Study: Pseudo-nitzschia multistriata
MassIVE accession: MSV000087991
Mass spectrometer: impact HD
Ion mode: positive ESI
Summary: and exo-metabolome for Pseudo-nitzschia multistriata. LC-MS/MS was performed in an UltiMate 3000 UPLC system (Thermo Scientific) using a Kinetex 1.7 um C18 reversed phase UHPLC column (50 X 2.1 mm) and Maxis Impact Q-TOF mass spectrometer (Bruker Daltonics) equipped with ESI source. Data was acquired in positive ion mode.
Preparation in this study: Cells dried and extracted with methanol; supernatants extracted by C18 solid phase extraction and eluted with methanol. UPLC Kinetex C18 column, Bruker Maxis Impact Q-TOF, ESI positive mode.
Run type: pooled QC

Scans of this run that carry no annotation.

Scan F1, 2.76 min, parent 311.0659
ProductMz,I (%)
92.0069,13.02
108.0047,41.21
109.0074,3.74
125.0200,2.79
135.0444,2.96
141.0173,3.20
154.0295,12.04
155.0342,4.40
155.9796,39.77
156.0455,100.00
156.9852,3.96
157.0179,2.98
157.0423,3.30
173.0292,5.66
218.0008,5.80
230.0578,5.05
245.0815,11.07
311.0650,15.17

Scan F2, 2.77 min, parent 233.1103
ProductMz,I (%)
91.0113,48.05
105.0299,32.30
115.0158,16.89
117.0316,28.81
129.0333,17.59
155.0538,29.10
178.0488,29.86
190.0502,16.49
191.0584,80.37
192.0659,18.88
202.0529,16.20
203.0604,88.28
204.0680,72.95
205.0752,51.56
217.0777,44.43
218.0851,100.00
219.0884,12.56
233.1108,61.33

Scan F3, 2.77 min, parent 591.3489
ProductMz,I (%)
117.0319,2.51
191.0592,2.05
233.1107,16.42
234.1144,2.44
278.1728,100.00
279.1763,20.83

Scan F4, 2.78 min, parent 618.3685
ProductMz,I (%)
117.0316,2.48
191.0579,2.21
233.1106,12.90
234.1139,2.42
278.1729,100.00
279.1764,22.17
280.1793,2.44
475.9876,2.38
477.9839,4.31
540.0037,10.46
558.0153,3.17

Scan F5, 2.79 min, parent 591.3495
ProductMz,I (%)
117.0313,2.20
191.0598,2.95
233.1113,14.90
234.1153,3.25
278.1729,100.00
279.1769,19.42

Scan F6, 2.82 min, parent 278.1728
ProductMz,I (%)
91.0112,49.73
105.0300,61.62
115.0158,13.22
117.0318,71.09
129.0342,23.08
155.0538,43.14
178.0498,27.15
179.0574,39.43
191.0588,100.00
192.0652,29.88
193.0744,15.99
203.0600,28.74
204.0677,33.13
205.0762,59.62
217.0778,13.44
218.0854,78.71
233.1107,85.45
278.1725,38.96

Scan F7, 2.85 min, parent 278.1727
ProductMz,I (%)
91.0113,39.48
105.0300,44.21
115.0162,11.51
117.0322,62.70
129.0338,19.03
141.0356,11.49
155.0539,45.21
178.0491,28.64
179.0569,34.50
191.0587,100.00
192.0652,19.19
193.0743,14.22
203.0607,28.42
204.0675,27.59
205.0757,54.49
218.0854,67.43
233.1103,74.41
278.1726,40.77

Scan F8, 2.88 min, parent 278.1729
ProductMz,I (%)
91.0108,42.87
105.0295,74.61
115.0163,18.95
117.0317,81.15
129.0340,24.45
155.0532,43.16
178.0493,33.30
179.0570,44.70
191.0592,100.00
192.0654,26.81
193.0750,17.31
203.0612,40.21
204.0684,35.94
205.0765,61.28
218.0847,72.95
233.1109,87.06
234.1154,14.86
278.1713,37.08

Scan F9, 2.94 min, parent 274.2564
ProductMz,I (%)
88.0331,15.14
89.0363,2.05
102.0513,4.93
105.0299,4.61
106.0460,10.13
117.0326,4.76
119.0515,2.12
155.0530,3.89
157.0707,2.53
177.0703,2.21
178.0502,3.12
218.0867,3.38
230.2236,4.93
233.1138,2.23
254.2316,2.95
256.2432,21.62
257.2530,2.21
274.2567,100.00

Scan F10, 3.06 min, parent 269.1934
ProductMz,I (%)
85.0206,6.72
93.0263,5.79
95.0465,7.15
111.0041,9.79
136.9689,5.87
149.0609,9.19
149.1041,9.87
156.0456,7.32
157.0687,6.81
175.1383,6.47
184.0840,100.00
185.0873,16.25
196.0831,7.40
212.0832,89.63
213.0131,7.83
213.0862,17.36
226.0197,12.68
241.0445,14.64

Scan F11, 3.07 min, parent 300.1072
ProductMz,I (%)
184.0846,6.54
212.0830,12.89
213.0866,2.05
268.0782,100.00
269.0817,16.31
286.0905,14.17
287.0935,2.26

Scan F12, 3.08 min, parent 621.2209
ProductMz,I (%)
322.0909,100.00
323.0942,18.53
324.0968,2.22
540.0032,3.82

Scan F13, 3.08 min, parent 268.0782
ProductMz,I (%)
156.0491,2.09
184.0840,89.01
185.0881,9.78
196.0882,2.91
212.0828,65.92
213.0865,7.98
240.0816,2.87
268.0779,100.00

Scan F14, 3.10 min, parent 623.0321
ProductMz,I (%)
289.9271,3.86
322.0917,12.06
329.9445,4.14
331.9395,7.80
351.9470,8.12
353.9442,3.67
393.9600,18.64
413.9686,9.21
415.9638,12.90
455.9805,15.72
457.9793,5.32
475.9893,16.69
477.9843,29.44
478.9848,4.19
540.0026,81.51
541.0057,9.07
558.0139,24.94
623.0327,100.00

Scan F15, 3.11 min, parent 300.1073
ProductMz,I (%)
184.0858,8.45
196.0889,2.22
212.0836,16.26
213.0865,2.46
268.0784,100.00
269.0813,13.12
270.0837,2.37
286.0896,23.02
287.0916,2.49

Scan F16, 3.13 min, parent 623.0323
ProductMz,I (%)
289.9268,6.37
331.9404,8.46
333.9370,4.54
351.9481,7.21
353.9435,4.17
393.9618,20.31
413.9673,13.45
415.9638,13.88
455.9809,17.83
457.9744,5.72
475.9877,21.54
477.9833,37.61
540.0027,97.09
541.0045,11.23
558.0141,32.79
559.0190,4.43
623.0320,100.00

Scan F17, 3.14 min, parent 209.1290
ProductMz,I (%)
81.0268,5.65
95.0430,5.30
107.0442,5.53
121.0644,5.65
124.0492,5.30
133.0688,8.30
136.0504,6.57
137.0266,7.32
150.0338,6.34
151.0427,19.54
165.0572,7.03
167.0784,5.94
179.0784,74.46
180.0818,7.15
193.0968,31.52
194.1042,70.02
195.1071,20.29
209.1299,100.00

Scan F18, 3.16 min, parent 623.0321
ProductMz,I (%)
289.9261,4.94
331.9397,7.98
351.9493,7.17
373.9527,3.73
393.9601,17.58
413.9696,12.37
415.9625,10.98
455.9815,14.92
457.9766,7.26
475.9879,19.23
477.9839,32.52
478.9786,4.62
540.0032,90.71
541.0057,8.92
558.0137,29.31
623.0317,100.00

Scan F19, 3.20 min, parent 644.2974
ProductMz,I (%)
268.0785,100.00
269.0819,18.40
286.0906,10.86
287.0939,2.03
314.1242,32.40
315.1276,6.48
336.1078,63.53
342.1059,3.25

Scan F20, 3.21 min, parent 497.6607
ProductMz,I (%)
268.0783,100.00
269.0816,16.54
286.0906,19.25
287.0933,3.67
327.0696,13.78
328.0718,7.06
334.0452,4.60
340.0876,6.52
341.0862,83.20
342.0878,31.30
343.0849,10.86
360.0268,4.46
370.0632,29.69
371.0661,6.09
385.0609,3.52
386.0587,27.86
387.0613,7.97
388.0597,8.69

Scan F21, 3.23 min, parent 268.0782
ProductMz,I (%)
129.0328,1.57
156.0501,3.16
168.0494,1.48
184.0469,1.82
184.0845,73.34
185.0886,8.05
196.0855,1.68
197.0578,2.24
212.0834,69.78
213.0864,7.27
240.0828,2.21
268.0786,100.00

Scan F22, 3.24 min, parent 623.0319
ProductMz,I (%)
289.9283,4.70
291.9222,3.62
331.9400,9.51
336.1084,20.30
337.1101,7.12
351.9464,4.20
393.9613,14.21
413.9690,11.30
415.9646,11.28
455.9817,15.86
457.9764,4.77
475.9884,20.02
477.9840,28.81
478.9804,4.73
540.0038,90.34
541.0065,11.22
558.0148,23.77
623.0317,100.00

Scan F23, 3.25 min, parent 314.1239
ProductMz,I (%)
184.0846,5.09
212.0832,10.82
268.0781,100.00
269.0818,15.34
286.0907,16.87
287.0942,2.22

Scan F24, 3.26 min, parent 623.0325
ProductMz,I (%)
287.9324,3.94
311.9319,3.61
329.9463,3.95
331.9399,9.32
336.1082,14.44
351.9473,7.73
353.9436,4.41
393.9617,19.22
413.9669,12.89
415.9631,9.98
455.9808,14.73
457.9768,3.76
475.9862,17.15
477.9835,31.98
540.0032,82.11
541.0062,9.08
558.0147,26.48
623.0327,100.00

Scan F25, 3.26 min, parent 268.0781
ProductMz,I (%)
50.0635,2.41
109.0616,7.59
123.0438,2.93
124.0489,2.38
156.0500,4.66
179.0759,2.51
184.0844,80.52
185.0863,6.97
196.0844,2.28
212.0832,55.22
213.0081,3.03
213.0864,8.01
240.0430,2.44
240.0800,3.65
241.0476,4.01
268.0792,100.00

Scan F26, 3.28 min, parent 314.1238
ProductMz,I (%)
184.0849,5.04
212.0834,12.00
268.0784,100.00
269.0814,13.62
270.0853,2.04
286.0911,18.68
287.0942,3.25

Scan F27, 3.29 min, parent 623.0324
ProductMz,I (%)
289.9274,5.15
331.9410,8.61
336.1073,8.64
351.9483,7.16
353.9437,4.05
373.9526,3.85
393.9601,15.74
413.9676,11.02
415.9651,13.27
455.9804,14.96
457.9788,5.94
475.9888,18.63
477.9829,32.68
540.0035,83.90
541.0055,12.20
558.0153,28.48
623.0323,100.00

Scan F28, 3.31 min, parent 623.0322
ProductMz,I (%)
287.9298,3.90
289.9256,4.64
331.9403,7.26
336.1079,4.70
351.9469,6.66
393.9617,15.21
413.9689,9.47
415.9644,11.70
455.9799,13.88
457.9773,4.70
475.9861,17.09
477.9840,26.75
478.9811,4.47
540.0025,84.46
541.0054,9.70
558.0143,25.88
559.0135,3.94
623.0320,100.00

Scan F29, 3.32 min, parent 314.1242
ProductMz,I (%)
104.9934,6.42
149.0270,13.89
184.0852,4.39
212.0822,11.20
268.0783,100.00
269.0821,16.94
270.0845,2.26
286.0904,19.87
287.0930,3.60

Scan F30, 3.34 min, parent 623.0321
ProductMz,I (%)
125.9547,4.62
287.9309,4.50
289.9254,5.43
331.9399,9.84
351.9478,7.26
353.9432,4.55
393.9617,17.81
395.9564,4.05
413.9674,13.02
415.9635,11.90
455.9818,17.23
457.9767,5.37
475.9897,19.27
477.9838,35.59
540.0032,93.28
541.0067,12.47
558.0157,34.35
623.0327,100.00

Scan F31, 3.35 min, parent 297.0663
ProductMz,I (%)
73.0001,10.45
91.0128,8.62
121.0662,12.28
131.0511,11.36
133.0659,9.01
225.0209,61.33
226.0179,9.93
226.9996,9.74
246.9940,9.86
248.9709,9.41
265.0010,13.92
266.9806,72.41
267.9807,21.95
268.9794,13.26
281.0328,14.70
283.0131,100.00
284.0172,21.81
285.0080,16.59

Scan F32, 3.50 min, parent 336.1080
ProductMz,I (%)
79.0086,4.20
81.0244,3.55
93.0258,4.79
95.0436,17.43
109.0616,4.14
121.0634,7.10
123.0418,6.35
123.0790,4.46
125.0635,4.63
146.9433,5.27
161.0682,3.60
175.1018,4.57
177.0978,4.20
221.0928,4.14
245.2024,5.92
308.0769,17.10
336.1073,100.00

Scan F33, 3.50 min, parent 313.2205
ProductMz,I (%)
102.0521,2.34
109.0272,2.76
119.0463,2.53
123.0440,2.93
181.0526,2.37
184.0842,8.16
187.0515,2.93
187.1213,2.34
212.0808,15.23
225.0183,2.34
240.0746,2.86
253.1936,2.27
268.0787,100.00
269.0826,24.90
286.0885,15.86
287.0913,3.39
299.0512,2.30
313.2199,7.70

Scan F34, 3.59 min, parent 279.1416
ProductMz,I (%)
91.0115,4.70
105.0290,6.99
120.9906,5.62
129.0382,3.09
148.9907,100.00
149.9936,7.35
155.0517,3.84
178.0482,2.86
179.0570,3.19
191.0591,13.87
193.0722,3.76
203.0592,3.82
204.0685,4.70
205.0791,6.76
217.0772,2.79
218.0862,12.43
233.1100,8.29
234.1114,3.28

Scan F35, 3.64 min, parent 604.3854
ProductMz,I (%)
86.9999,9.86
121.0273,9.81
161.0279,2.56
161.0660,3.48
163.0445,23.99
177.0988,100.00
178.1019,11.07
207.0767,46.26
208.0800,6.44
217.0989,6.67
219.1145,17.87
263.1453,52.34
264.1485,8.14

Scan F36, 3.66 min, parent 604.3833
ProductMz,I (%)
87.0006,8.77
121.0274,10.10
123.0051,2.06
163.0444,25.37
164.0471,3.35
177.0991,100.00
178.1019,15.97
189.0645,2.88
207.0773,59.77
208.0802,4.90
217.0973,10.05
219.1138,12.85
263.1447,56.74
264.1487,12.20
475.2317,2.63

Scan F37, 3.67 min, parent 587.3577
ProductMz,I (%)
87.0011,13.53
121.0269,24.21
161.0648,9.59
163.0454,14.47
177.0994,100.00
178.1049,10.97
207.0770,25.44
209.0845,6.10
217.1005,9.74
219.1167,7.33
220.1200,6.88
241.1069,4.13
263.1474,30.25
264.1510,4.43
347.2442,4.18
475.9828,6.79
558.0087,7.92
579.9313,4.97

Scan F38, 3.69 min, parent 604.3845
ProductMz,I (%)
87.0000,7.61
107.0464,2.39
121.0271,8.31
163.0442,25.37
164.0531,2.14
177.0993,100.00
178.1028,13.01
197.0513,2.13
207.0770,48.68
208.0791,8.17
217.0980,4.45
218.0999,2.27
219.1147,12.90
220.1204,3.72
263.1457,60.21
264.1486,9.61

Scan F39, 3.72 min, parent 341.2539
ProductMz,I (%)
95.0432,7.45
97.0237,7.40
121.0656,5.24
123.0440,4.81
123.0810,4.21
135.0805,7.02
137.0614,10.26
149.1031,4.32
169.0555,4.27
179.1186,4.27
201.1015,4.16
209.0537,3.89
341.2542,100.00

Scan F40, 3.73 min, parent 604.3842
ProductMz,I (%)
86.9995,7.03
121.0271,4.57
161.0647,3.23
163.0451,15.94
164.0492,3.43
177.0988,100.00
178.1027,5.62
197.0532,3.06
207.0765,45.78
208.0843,4.73
217.0983,10.33
219.1134,12.62
263.1446,54.74
264.1490,7.92
277.1244,2.69
283.1023,2.65
295.0942,3.37
319.2131,2.53

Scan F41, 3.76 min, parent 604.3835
ProductMz,I (%)
87.0001,7.55
121.0260,2.41
122.0332,2.67
123.0047,2.69
155.0367,2.80
161.0294,3.09
163.0451,17.65
177.0988,100.00
178.1015,6.53
179.0765,2.45
181.0585,2.65
207.0763,33.54
208.0784,2.36
217.1007,7.70
219.1133,13.49
263.1444,54.98
264.1499,10.83
337.1515,2.56

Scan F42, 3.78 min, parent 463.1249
ProductMz,I (%)
149.0121,3.44
167.0256,10.83
207.0081,5.64
223.0407,51.90
224.0415,11.48
225.0208,85.69
226.0206,14.64
227.0175,7.84
281.0331,11.74
282.0350,3.49
283.0135,8.26
284.9921,12.85
297.0678,6.17
299.0455,100.00
300.0467,28.27
301.0446,17.15
303.0052,3.80
355.0584,7.87

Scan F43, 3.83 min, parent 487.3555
ProductMz,I (%)
86.0500,5.94
95.0431,4.86
123.0021,5.80
123.0449,11.27
129.0553,6.82
137.0904,6.48
151.0795,4.79
177.0705,5.53
179.0451,6.14
181.0554,9.38
197.0571,6.48
207.0674,5.20
209.0521,10.93
221.1316,5.67
237.0872,5.73
267.1027,4.66
447.3368,6.01
487.3561,100.00

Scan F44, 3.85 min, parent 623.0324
ProductMz,I (%)
289.9262,4.20
311.9330,3.95
331.9405,8.92
351.9458,5.04
353.9423,5.69
373.9539,4.24
393.9622,17.63
413.9675,12.13
415.9629,11.37
455.9824,15.71
457.9763,5.01
475.9889,20.56
477.9832,31.28
540.0031,86.20
541.0045,10.61
558.0132,29.24
623.0325,100.00

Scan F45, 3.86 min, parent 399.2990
ProductMz,I (%)
97.0599,5.06
105.0286,5.29
109.0236,7.06
123.0406,13.20
165.0190,8.13
165.1357,5.60
193.0569,5.83
195.0751,8.36
209.0514,10.13
221.0974,8.74
267.1028,6.67
307.1578,9.81
397.1912,6.67
399.2996,100.00

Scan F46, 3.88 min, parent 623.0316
ProductMz,I (%)
289.9284,4.60
291.9224,3.91
331.9393,8.93
333.9374,3.79
351.9477,7.39
353.9428,5.25
393.9602,17.05
413.9699,10.86
415.9656,9.49
455.9811,18.15
457.9757,4.30
475.9890,21.24
477.9840,28.97
540.0041,74.94
541.0065,9.31
558.0147,23.81
559.0184,4.30
623.0319,100.00

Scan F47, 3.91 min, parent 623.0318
ProductMz,I (%)
289.9272,7.28
331.9420,7.06
351.9459,6.67
353.9430,4.31
393.9611,17.66
413.9684,11.63
415.9644,9.83
455.9819,14.68
457.9761,4.83
475.9885,21.39
477.9831,29.85
478.9801,4.02
540.0018,88.00
541.0075,10.96
558.0149,31.02
623.0317,100.00

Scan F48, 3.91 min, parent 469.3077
ProductMz,I (%)
109.0268,6.54
123.0046,11.93
124.0050,7.31
124.0522,11.93
137.0649,6.77
149.0298,6.01
163.1170,6.31
207.0746,12.85
209.0509,6.01
212.1411,7.31
219.1141,6.46
235.0742,6.39
237.0905,13.85
251.0626,6.46
279.1004,7.31
309.1089,6.85
467.2274,6.31
469.3083,100.00

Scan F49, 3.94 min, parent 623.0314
ProductMz,I (%)
289.9260,5.80
291.9211,4.49
309.9373,3.82
331.9395,7.74
351.9472,9.13
393.9617,18.55
413.9676,12.09
415.9642,10.89
455.9803,16.26
457.9796,6.38
475.9876,18.37
477.9833,34.99
540.0022,82.84
541.0057,10.65
558.0142,28.20
623.0319,100.00

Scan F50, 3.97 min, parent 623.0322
ProductMz,I (%)
125.9550,4.56
289.9273,6.83
290.9135,4.43
329.9445,5.21
331.9388,11.75
351.9482,7.86
353.9454,5.76
373.9542,4.32
393.9612,22.37
413.9697,14.11
415.9615,12.23
455.9804,18.19
475.9871,24.12
477.9841,34.76
540.0031,95.09
541.0050,10.92
558.0148,36.10
623.0323,100.00

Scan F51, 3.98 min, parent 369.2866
ProductMz,I (%)
72.9992,11.98
91.0138,12.17
149.0131,7.82
167.0291,12.87
169.0104,8.20
209.0524,11.16
225.0180,9.33
237.0933,8.51
266.9802,33.03
268.9585,30.71
283.0154,15.76
284.9922,100.00
285.9922,23.39
299.0451,54.35
300.0461,16.83
303.0011,22.13
355.0566,10.41
369.2860,45.14

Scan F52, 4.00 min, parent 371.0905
ProductMz,I (%)
72.9994,22.33
91.0143,33.84
167.0271,16.41
169.0052,10.62
266.9801,30.49
267.9804,9.14
268.9604,48.97
281.0311,10.68
283.0121,24.13
284.9918,100.00
285.9932,20.59
286.9893,19.89
299.0471,42.68
300.0456,26.32
301.0448,19.63
303.0042,25.49
368.4142,11.07
369.2878,14.67

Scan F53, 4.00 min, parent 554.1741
ProductMz,I (%)
91.0147,9.44
167.0274,9.47
223.0406,93.60
224.0400,27.20
225.0203,76.95
226.0211,11.68
284.9923,57.81
285.9938,20.85
299.0469,96.58
300.0462,33.91
301.0437,12.81
303.0051,20.68
355.0577,100.00
356.0590,39.23
357.0582,15.25
359.0215,14.12
371.0909,13.46
551.6288,13.32

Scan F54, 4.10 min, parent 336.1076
ProductMz,I (%)
95.0438,9.75
97.0251,7.15
101.0194,6.18
123.0444,7.24
147.0866,7.07
169.0554,9.92
177.0614,5.36
181.0554,5.61
191.0404,6.18
209.0539,9.03
256.2425,6.75
279.1008,9.84
308.0763,17.15
334.1728,5.61
336.1085,100.00

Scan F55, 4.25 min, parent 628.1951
ProductMz,I (%)
72.9991,8.45
91.0147,10.53
167.0256,9.38
223.0410,52.64
224.0410,12.54
225.0208,42.11
284.9927,51.03
285.9922,9.25
299.0459,74.27
300.0470,16.72
301.0444,11.57
303.0060,9.88
355.0584,100.00
356.0583,35.08
357.0555,20.32
359.0173,33.11
360.0205,14.55
371.0905,14.45

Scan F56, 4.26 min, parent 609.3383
ProductMz,I (%)
91.0138,2.47
101.0180,2.11
123.0050,6.13
166.0636,2.24
181.0591,3.07
197.0545,3.07
209.0539,3.81
223.0375,3.33
279.1038,2.40
284.9913,2.17
299.0469,2.47
309.1483,4.46
311.1311,3.35
355.0638,3.00
367.1645,2.94
607.3185,4.78
607.3698,2.33
609.3381,100.00

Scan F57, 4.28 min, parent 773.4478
ProductMz,I (%)
123.0047,3.85
123.0456,2.53
167.0774,2.90
168.0785,3.24
181.0526,3.53
181.0923,2.33
184.0446,8.59
185.0898,4.13
197.0549,2.57
209.0566,2.88
223.0432,2.57
237.0909,3.08
255.1061,2.96
311.1332,2.57
336.1054,2.92
355.1657,3.16
405.2198,2.62
773.4495,100.00

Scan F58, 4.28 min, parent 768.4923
ProductMz,I (%)
111.0414,11.80
123.0037,8.87
125.0602,8.95
167.0784,72.22
181.0944,16.24
185.0899,100.00
186.0912,8.95
197.0500,10.61
199.1068,28.91
211.0710,8.47
325.1528,10.93
327.1577,10.37
336.1122,8.55
369.2168,24.15
371.2248,11.40
383.2323,16.87
765.4209,13.22
768.4958,26.61

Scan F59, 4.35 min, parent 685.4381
ProductMz,I (%)
123.0451,6.31
137.0219,4.46
179.0394,6.09
180.0494,4.33
181.0587,7.56
193.0614,4.42
237.0871,9.14
251.1055,4.81
255.1008,7.68
267.1027,4.85
311.1300,5.54
329.1380,8.50
381.1743,6.22
385.1738,6.70
395.2112,4.55
398.1728,4.89
683.4161,7.04
685.4399,100.00

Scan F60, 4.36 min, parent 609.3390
ProductMz,I (%)
97.0229,3.56
107.0468,3.56
123.0441,3.40
141.0551,3.14
163.0433,4.39
181.0556,6.25
197.0544,3.97
209.0554,2.98
217.0849,3.01
237.0882,5.09
295.1261,3.78
307.1358,3.30
335.1999,3.43
351.1670,4.03
357.1436,3.65
579.9259,3.49
607.3113,6.12
609.3396,100.00

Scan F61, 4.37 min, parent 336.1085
ProductMz,I (%)
123.0059,7.51
123.0417,10.13
135.0441,6.09
139.0794,6.02
169.0542,7.79
179.0748,5.24
207.0731,6.80
235.1203,6.30
256.2425,14.10
278.1250,8.22
279.1002,9.70
308.0743,4.89
334.2274,4.82
336.1077,100.00

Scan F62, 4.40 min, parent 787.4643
ProductMz,I (%)
124.0492,1.04
125.0593,1.47
143.0362,1.26
167.0756,2.45
181.0945,4.14
182.0965,1.32
184.0471,1.90
185.0902,5.11
186.0931,1.13
199.1051,2.74
200.1101,1.39
383.2299,1.29
384.2352,1.06
405.2157,2.32
589.3306,0.98
603.3542,0.96
784.5101,1.15
787.4636,100.00

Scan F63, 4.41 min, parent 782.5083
ProductMz,I (%)
111.0411,9.86
121.0644,4.87
125.0596,26.00
143.0362,20.79
167.0778,58.11
168.0819,6.20
181.0944,63.04
182.0984,8.15
185.0898,79.15
186.0932,5.73
199.1071,100.00
200.1107,6.49
203.1007,4.45
365.2197,8.94
369.2167,16.04
383.2330,41.14
384.2364,10.41
782.5082,51.81

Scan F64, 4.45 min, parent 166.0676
ProductMz,I (%)
83.0152,33.52
121.0546,5.36
124.0499,100.00
125.0521,11.31
146.0617,5.30
148.0535,10.89

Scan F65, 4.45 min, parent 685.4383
ProductMz,I (%)
123.0042,5.11
137.0242,4.61
139.0426,4.39
195.0749,5.24
223.0694,8.74
237.0916,5.33
238.0901,6.90
253.0854,5.58
255.0970,5.16
283.0980,6.27
311.1325,8.87
323.1295,6.82
329.1417,6.90
345.1329,4.43
369.1765,4.86
409.2162,4.52
683.4388,13.00
685.4401,100.00

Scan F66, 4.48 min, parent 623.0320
ProductMz,I (%)
245.9185,4.08
291.9218,4.58
331.9389,11.35
351.9493,8.25
353.9430,5.65
393.9599,17.41
395.9607,4.37
413.9686,8.36
415.9654,12.17
455.9820,11.95
457.9755,5.98
475.9877,17.70
477.9841,31.45
478.9880,5.56
540.0040,87.82
541.0055,10.50
558.0115,28.29
623.0333,100.00

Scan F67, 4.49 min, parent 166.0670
ProductMz,I (%)
83.0143,12.46
107.0194,5.10
124.0499,100.00
125.0503,8.59
148.0546,16.10

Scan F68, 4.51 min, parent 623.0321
ProductMz,I (%)
289.9250,4.67
329.9476,5.22
331.9391,8.74
351.9503,5.01
353.9427,4.55
373.9507,5.44
393.9602,15.47
413.9699,10.07
415.9618,13.96
455.9810,17.60
457.9756,6.59
475.9923,16.94
477.9838,36.41
478.9816,5.09
540.0026,93.11
541.0064,10.71
558.0145,29.93
623.0308,100.00

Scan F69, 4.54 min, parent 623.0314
ProductMz,I (%)
309.9329,5.68
331.9397,9.24
351.9482,4.18
353.9435,4.87
391.9673,3.56
393.9588,15.89
413.9686,9.79
415.9610,13.31
455.9799,13.59
457.9738,4.04
475.9880,19.14
477.9824,33.31
478.9846,3.96
540.0020,86.39
541.0046,8.89
558.0138,29.93
623.0311,100.00

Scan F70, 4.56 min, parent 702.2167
ProductMz,I (%)
91.0145,9.38
167.0257,16.81
223.0411,46.90
224.0393,13.60
225.0200,29.66
284.9923,35.89
297.0681,9.81
299.0450,64.79
300.0477,13.66
355.0571,100.00
356.0598,32.76
357.0570,18.21
359.0178,65.97
360.0182,22.66
361.0139,13.44
371.0911,18.64
373.0712,10.46
429.0815,16.11

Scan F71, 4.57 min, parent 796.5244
ProductMz,I (%)
123.0046,8.52
125.0601,16.97
135.0815,8.26
137.0240,8.12
143.0409,10.03
163.0417,8.00
167.0744,15.92
181.0555,10.75
181.0936,77.64
182.0982,17.57
185.0892,49.07
197.0556,9.57
199.1077,100.00
200.1103,12.92
383.2332,25.17
403.1912,11.60
793.4315,7.40
796.5236,35.72

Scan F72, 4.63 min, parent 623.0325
ProductMz,I (%)
289.9275,5.29
290.9122,3.79
291.9230,5.26
331.9408,7.70
351.9461,7.98
353.9449,4.40
393.9605,22.81
413.9665,9.82
415.9603,14.22
455.9802,15.70
457.9803,7.34
475.9875,23.86
477.9848,34.23
478.9799,6.43
540.0049,96.21
541.0054,15.42
558.0146,28.18
623.0328,100.00

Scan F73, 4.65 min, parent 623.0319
ProductMz,I (%)
125.9558,3.61
287.9310,4.52
289.9269,7.25
329.9413,4.81
331.9395,9.92
351.9494,5.35
393.9598,10.72
413.9700,10.36
415.9619,13.67
455.9818,15.30
457.9770,4.87
475.9871,16.82
477.9853,29.94
478.9777,3.42
540.0037,78.01
541.0061,9.03
558.0166,27.50
623.0315,100.00

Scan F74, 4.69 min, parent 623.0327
ProductMz,I (%)
287.9290,3.72
291.9243,4.58
331.9401,7.15
351.9450,6.29
393.9605,18.93
413.9673,13.64
415.9633,12.97
455.9815,13.60
457.9769,4.90
475.9896,17.11
477.9841,34.71
540.0035,86.45
541.0056,11.85
558.0147,30.41
559.0208,4.63
623.0308,100.00
